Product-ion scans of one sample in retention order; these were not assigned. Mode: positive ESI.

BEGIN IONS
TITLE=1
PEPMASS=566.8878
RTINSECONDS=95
156.0022 17
158.9644 46
159.9665 1
164.9213 1
175.0344 1
177.9848 8
204.0579 1
223.9910 3
226.9516 100
227.0765 2
227.9546 2
228.9566 2
236.0325 12
237.0406 2
238.0291 2
245.9714 5
291.9779 13
292.9838 1
294.9377 2
313.9605 5
362.9260 6
367.1225 1
372.0058 1
381.9460 2
391.0316 2
430.9125 3
495.9416 1
END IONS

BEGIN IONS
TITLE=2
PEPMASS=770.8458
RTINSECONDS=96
156.0037 5
158.9638 17
175.0330 5
223.9893 3
226.9511 100
228.9558 3
236.0320 13
291.9779 25
294.9377 8
311.0074 4
313.9595 13
362.9273 44
372.0081 8
381.9494 6
427.9547 7
428.9593 3
430.9135 36
431.9227 3
449.9311 8
495.9334 6
498.9023 12
502.0587 3
517.9249 7
518.9244 3
566.8867 5
585.9049 10
634.8652 4
653.8957 3
END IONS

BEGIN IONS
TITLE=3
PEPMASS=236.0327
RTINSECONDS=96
96.0545 18
101.0613 19
105.0690 57
105.9963 40
107.0471 24
108.0794 22
110.0347 37
110.0958 17
117.0557 20
120.0797 100
125.0555 22
130.0820 24
132.0792 38
133.9471 18
141.1007 17
146.0566 29
151.0409 64
151.1240 21
155.0739 18
158.0871 19
161.1075 20
168.0864 18
179.1055 20
180.1005 22
203.1173 28
217.0996 22
223.1439 21
236.0314 69
END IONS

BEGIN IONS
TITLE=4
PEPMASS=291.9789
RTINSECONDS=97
96.0430 23
103.0506 34
104.0514 48
110.0577 27
111.0447 23
112.0120 83
115.0533 44
120.0796 72
129.1015 30
135.0905 25
136.0638 25
136.0742 30
140.0820 38
150.0565 49
156.0029 100
158.9651 82
164.0900 21
175.1192 22
177.9860 86
183.1510 36
197.1262 30
209.1345 21
212.1294 36
214.0510 67
230.1388 65
258.1298 27
276.1465 22
288.1799 20
END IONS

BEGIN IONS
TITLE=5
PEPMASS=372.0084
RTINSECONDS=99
96.0784 8
101.0579 6
113.0696 6
124.0820 6
136.0609 61
139.1229 6
144.0799 8
146.0590 10
147.0629 10
156.0021 8
164.9228 7
171.0653 6
175.0338 49
182.0776 7
184.0975 6
189.0475 7
189.0733 9
198.1328 8
210.0503 15
214.0492 15
230.0974 15
231.0800 6
236.0331 100
237.0365 16
238.0333 8
255.1339 7
273.1865 7
307.0691 12
END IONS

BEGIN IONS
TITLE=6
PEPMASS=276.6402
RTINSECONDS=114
95.0589 22
97.9902 13
98.0592 12
100.0740 12
100.9305 12
105.0309 11
105.0687 34
112.0851 22
114.0550 14
115.0315 25
118.0631 11
120.0795 17
134.0275 10
134.0958 13
138.0643 38
142.0418 14
158.9793 12
159.1182 16
160.0797 100
190.0775 12
191.0855 63
192.0940 59
197.1293 15
202.0772 29
203.0852 15
205.1034 11
206.1503 18
220.0877 80
END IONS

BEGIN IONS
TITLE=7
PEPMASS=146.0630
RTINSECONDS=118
95.0470 34
97.0747 20
98.0574 70
99.0641 18
101.9090 16
103.0543 51
103.0778 10
103.9294 10
104.0502 32
105.0410 21
105.0688 69
114.0210 9
114.9721 14
115.0533 100
116.0553 30
116.0673 21
117.0547 48
118.0660 34
119.0656 11
120.0549 22
121.0815 16
128.0493 43
131.9718 12
134.9753 11
142.0624 7
143.0723 48
144.0652 8
144.0790 16
END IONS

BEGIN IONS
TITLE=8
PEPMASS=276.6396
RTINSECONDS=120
98.0593 10
103.0537 8
104.0517 14
105.0691 15
109.0784 7
114.0533 9
120.0807 30
129.1020 10
138.0636 11
139.1189 7
146.0580 7
151.0015 8
151.9843 8
154.0927 7
160.0791 100
162.0948 7
183.1498 9
191.0855 29
192.0940 55
197.1268 9
199.0575 7
202.0783 17
203.0863 16
205.1023 10
216.1226 8
219.0804 9
220.0887 32
235.1108 8
END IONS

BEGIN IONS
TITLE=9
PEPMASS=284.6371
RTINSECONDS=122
105.0307 5
105.0678 6
112.0737 6
114.0897 7
115.0528 5
120.0799 14
129.0683 7
129.1022 7
131.0491 6
133.0323 5
147.1126 6
151.9801 8
152.0679 5
160.0787 100
161.0821 9
162.0758 7
162.0953 5
190.0754 6
191.0853 35
192.0937 49
193.0974 11
203.0828 13
204.0913 7
219.0809 5
220.0883 67
221.0941 10
238.1890 6
270.0523 8
END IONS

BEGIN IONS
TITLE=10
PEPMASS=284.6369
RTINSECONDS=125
97.9668 11
105.0689 18
108.0792 16
114.0904 20
116.0692 13
117.0572 13
120.0805 20
128.1069 11
129.1021 16
136.0746 10
142.0392 13
147.0921 11
148.0781 12
151.9827 11
160.0789 69
190.0780 16
191.0862 49
192.0929 100
193.0955 20
202.0776 29
203.0838 30
204.0906 21
205.1016 25
211.1438 11
219.0790 11
220.0883 80
221.0930 22
235.1155 12
END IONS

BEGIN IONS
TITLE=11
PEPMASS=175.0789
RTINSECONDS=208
95.0841 12
96.0786 10
97.0270 12
97.0758 10
101.0014 58
101.9053 11
107.0005 19
112.1147 11
115.0545 43
117.0572 27
117.0693 100
118.0698 12
121.0648 15
123.0539 14
123.9901 12
125.0084 12
125.0676 22
128.0625 52
129.0701 20
130.0624 12
132.0766 17
133.0401 14
133.0746 29
133.0894 11
134.0824 18
136.0961 13
155.0622 16
158.9760 12
END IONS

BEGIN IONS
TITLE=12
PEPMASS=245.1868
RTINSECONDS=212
100.0758 11
102.0895 12
103.0538 24
104.0481 9
105.0684 44
106.0690 15
111.0815 10
112.0722 13
115.0532 10
118.0668 16
120.0795 100
122.0950 14
123.0040 13
128.1071 92
129.1080 13
130.0634 19
130.0844 12
131.0609 22
132.0809 11
132.1012 42
133.0058 10
135.0900 24
154.0726 34
155.0753 10
166.9965 10
168.9187 12
176.0169 10
245.1892 10
END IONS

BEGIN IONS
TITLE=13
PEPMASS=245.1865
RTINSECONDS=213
97.0386 11
98.0574 16
102.0877 12
103.0532 16
105.0679 22
106.0656 11
119.0576 13
120.0800 87
124.0366 11
128.1066 100
129.1081 11
131.0607 29
132.0780 11
132.1017 24
140.1076 12
141.0120 11
149.1060 20
154.0735 33
157.0113 11
166.0862 16
166.9944 14
168.9196 19
177.9801 11
185.0383 14
187.0885 28
192.1048 11
197.1653 11
231.1134 17
END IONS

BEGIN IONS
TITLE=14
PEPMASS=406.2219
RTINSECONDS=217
102.0527 26
104.0512 41
115.0832 18
120.0793 60
128.1062 30
129.1005 28
133.0310 17
134.0265 20
134.9779 48
136.0748 47
138.0625 18
152.9476 35
157.1078 20
170.9564 17
175.1187 18
181.0981 17
186.1124 16
199.1078 100
209.0914 19
211.1451 22
227.1023 63
230.1364 30
246.1566 24
323.1976 36
324.1998 22
349.6781 85
350.1794 32
401.2147 40
END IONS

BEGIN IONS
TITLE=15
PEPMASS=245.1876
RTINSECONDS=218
98.0596 10
98.0945 4
102.0888 4
105.0678 8
106.0710 6
107.0506 3
114.0528 4
120.0795 15
122.0265 3
122.0951 5
123.0048 5
126.1008 5
128.1058 100
129.1074 7
130.0655 5
131.0487 8
131.0601 6
132.0998 16
133.0717 3
133.1026 4
134.0950 7
140.0752 3
148.0757 4
154.0724 15
156.1019 8
158.0841 3
175.1162 4
231.1130 6
END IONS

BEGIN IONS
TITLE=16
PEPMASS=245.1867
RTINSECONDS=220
95.0591 10
102.0902 6
103.0535 17
105.0695 17
110.0709 6
116.0668 5
118.0636 5
120.0807 36
124.0368 5
124.1111 5
128.1064 100
129.1102 8
132.1010 36
133.0543 5
133.1020 5
135.0882 7
141.0504 5
144.0814 6
148.0631 6
154.0711 21
159.0897 7
162.9699 5
163.0533 5
173.1070 6
175.0852 5
183.0431 5
213.9635 6
231.1127 7
END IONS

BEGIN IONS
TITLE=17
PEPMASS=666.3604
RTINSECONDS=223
101.0691 22
129.1018 7
133.0606 13
135.0918 19
199.1452 25
200.1037 14
216.1213 15
226.1160 6
227.1397 100
228.1417 7
246.1254 13
277.1578 7
298.1774 23
299.1769 7
393.7011 7
407.2277 10
426.2328 10
507.2747 8
591.8212 8
592.3259 8
592.8265 7
613.3429 8
635.8542 39
636.3608 10
649.3423 10
657.8500 100
658.3511 65
658.8545 28
END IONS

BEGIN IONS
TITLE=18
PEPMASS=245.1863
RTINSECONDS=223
95.0484 7
98.0581 7
103.0531 14
105.0689 32
106.0708 7
108.0809 7
120.0798 40
123.0045 6
124.0782 5
126.0547 6
128.1061 100
130.0646 6
132.0780 7
132.1007 24
133.1034 5
135.0913 9
141.1016 9
146.0593 5
153.0687 6
154.0719 18
156.0693 6
157.0493 5
158.0610 6
166.0889 6
167.0701 7
168.1144 6
205.0983 6
241.0958 6
END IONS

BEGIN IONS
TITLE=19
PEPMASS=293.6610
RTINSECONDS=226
95.0590 9
98.0218 8
98.0597 13
102.0902 10
103.0536 10
104.0498 6
105.0679 5
110.0705 7
112.0868 8
120.0798 34
121.0812 8
122.0836 6
124.0754 6
128.1073 6
130.0689 7
134.0265 100
135.0300 13
137.0598 6
140.1052 12
145.0693 6
151.0397 9
159.0912 6
160.0790 24
161.1075 6
162.0948 49
182.1179 7
187.0834 6
193.1332 10
END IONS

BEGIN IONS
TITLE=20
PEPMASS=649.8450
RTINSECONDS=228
101.0697 8
133.0604 10
171.1130 4
199.1446 9
200.1031 6
227.1395 32
228.1422 6
298.1761 18
315.2024 4
426.2351 4
490.2566 5
525.7756 4
528.2648 6
528.7708 4
574.8121 4
575.3098 5
618.8416 11
619.3403 19
619.8431 13
620.3454 4
632.3271 6
632.8253 7
640.8396 77
641.3362 100
641.8358 49
642.3366 18
642.8398 8
649.8487 35
END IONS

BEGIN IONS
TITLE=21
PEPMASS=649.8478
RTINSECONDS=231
101.0698 4
133.0600 7
199.1441 6
200.1036 3
227.1394 28
228.1404 3
298.1763 13
426.2336 3
489.7589 4
525.7753 4
527.7722 4
528.2707 4
574.8109 4
575.3079 3
610.3341 3
610.8272 3
618.8454 17
619.3403 17
619.8422 7
620.3365 3
632.3252 7
632.8258 6
633.3253 3
640.8396 100
641.3376 85
641.8374 42
642.3381 11
649.8493 27
END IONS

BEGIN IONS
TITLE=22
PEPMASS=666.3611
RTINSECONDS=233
101.0700 6
199.1458 5
200.1065 4
227.1396 34
228.1414 6
232.1278 5
298.1763 14
313.1404 8
407.2284 6
509.2670 4
575.0784 4
591.8254 6
592.3250 5
594.2454 4
635.8530 15
636.3571 14
636.8605 5
649.3372 6
649.8495 9
650.3268 6
654.3423 5
657.8474 100
658.3519 66
658.8489 40
659.3508 9
660.3138 6
663.3546 4
666.3617 20
END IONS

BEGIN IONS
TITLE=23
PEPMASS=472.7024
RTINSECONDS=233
102.0531 6
104.0515 30
110.0700 20
120.0799 13
128.1065 10
129.1009 11
143.1174 9
169.1340 6
172.1160 16
196.0925 15
203.1022 10
217.1373 100
218.1394 16
230.0751 6
244.1304 15
244.1638 8
245.1320 21
245.1658 6
269.1091 6
297.0893 9
298.0698 9
300.1369 6
326.1745 6
383.2324 6
387.2450 15
387.7448 19
407.1834 6
472.7038 35
END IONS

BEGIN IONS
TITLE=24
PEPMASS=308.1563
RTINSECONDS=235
95.0588 11
98.0591 10
102.0518 9
103.0531 8
104.0516 19
110.0585 8
110.0703 15
111.0536 9
112.0853 13
120.0800 17
126.0999 9
131.9744 9
132.0649 100
133.0300 9
134.0953 11
134.9551 13
136.0745 9
136.9746 16
141.9680 16
168.0821 11
172.0761 10
181.0858 45
184.0412 10
188.0717 10
200.0378 9
225.1229 10
229.1307 9
293.1526 11
END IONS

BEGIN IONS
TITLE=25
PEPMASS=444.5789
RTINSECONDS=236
110.0704 42
112.0855 42
120.0797 95
124.0845 31
128.0686 28
128.1060 100
129.1016 97
132.1008 44
133.0602 38
135.0904 36
136.0765 55
144.0811 37
176.1192 34
186.1246 42
188.0683 35
199.1433 32
200.1030 31
201.1008 29
217.1349 42
227.1400 26
229.1507 27
266.1279 27
275.1182 28
290.0718 34
369.1855 31
371.1740 54
387.6851 29
427.1543 26
END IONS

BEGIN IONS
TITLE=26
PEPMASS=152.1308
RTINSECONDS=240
95.0493 10
97.0268 9
98.0946 57
99.0550 8
100.9411 11
103.0538 16
106.0759 9
108.0163 11
108.0791 14
108.0948 9
109.0863 11
110.0356 9
110.0748 8
110.0952 10
111.0532 19
113.9625 14
116.0022 9
117.0584 10
120.0439 100
127.0061 9
128.0586 8
128.9481 8
132.0652 10
133.0496 10
134.0571 12
137.0461 43
138.0496 11
150.0766 8
END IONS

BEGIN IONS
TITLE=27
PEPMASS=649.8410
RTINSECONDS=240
101.0692 4
133.0603 8
199.1440 6
200.1035 4
227.1389 26
228.1435 3
232.1267 3
298.1764 14
299.1787 3
426.2352 4
492.7491 3
525.7719 2
528.2685 5
528.7669 3
575.3044 6
575.8041 3
610.8246 3
619.3369 17
619.8371 15
620.3386 4
632.8240 4
633.3273 4
640.8388 9
641.3322 100
641.8324 67
642.3350 21
642.8369 8
649.8454 33
END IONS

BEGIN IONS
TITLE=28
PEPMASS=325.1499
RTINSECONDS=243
95.0592 15
97.0742 6
104.0518 14
107.0495 6
110.0583 17
110.0707 7
113.0705 5
119.0487 19
120.0791 27
122.0945 7
124.1110 9
126.1015 9
128.0690 15
128.1078 5
129.1005 6
130.0655 6
132.1008 8
133.0335 6
136.0751 100
147.0921 6
148.0595 9
152.9457 10
161.1066 8
226.1628 5
228.1268 9
245.1878 22
246.1911 6
306.1798 6
END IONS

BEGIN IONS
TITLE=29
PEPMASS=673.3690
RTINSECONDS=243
101.0696 11
129.1005 5
133.0605 15
135.0918 11
171.1134 5
199.1443 6
200.1030 8
213.1590 10
227.1384 17
228.1410 4
241.1543 41
242.1589 6
246.1238 6
298.1767 8
312.1918 9
374.1366 4
413.2440 4
536.2706 4
543.2842 4
549.2940 5
642.8631 26
643.3666 12
643.8668 5
656.3464 9
664.8566 100
665.3585 53
665.8619 22
666.3618 5
END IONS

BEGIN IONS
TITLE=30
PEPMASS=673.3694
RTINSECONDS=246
101.0704 2
133.0601 6
213.1606 2
227.1394 9
241.1548 15
298.1772 8
312.1917 7
374.1304 2
426.2346 2
440.2489 2
513.7788 3
542.7880 2
584.8322 2
598.8325 5
599.3345 3
634.8554 2
642.8626 16
643.3636 13
643.8616 4
656.3445 8
656.8489 3
657.3427 2
664.8579 100
665.3586 73
665.8603 26
666.3636 8
666.8607 3
673.3698 20
END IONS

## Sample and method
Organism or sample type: Photorhabdus or Xenorhabdus
MS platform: impact
Preparation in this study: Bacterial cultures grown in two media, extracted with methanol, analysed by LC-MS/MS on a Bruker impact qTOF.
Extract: methanol
Material: bacterial culture extract
Method: Bruker impact qTOF LC-MS/MS
Study: PhotoXeno Thai screen
Keywords: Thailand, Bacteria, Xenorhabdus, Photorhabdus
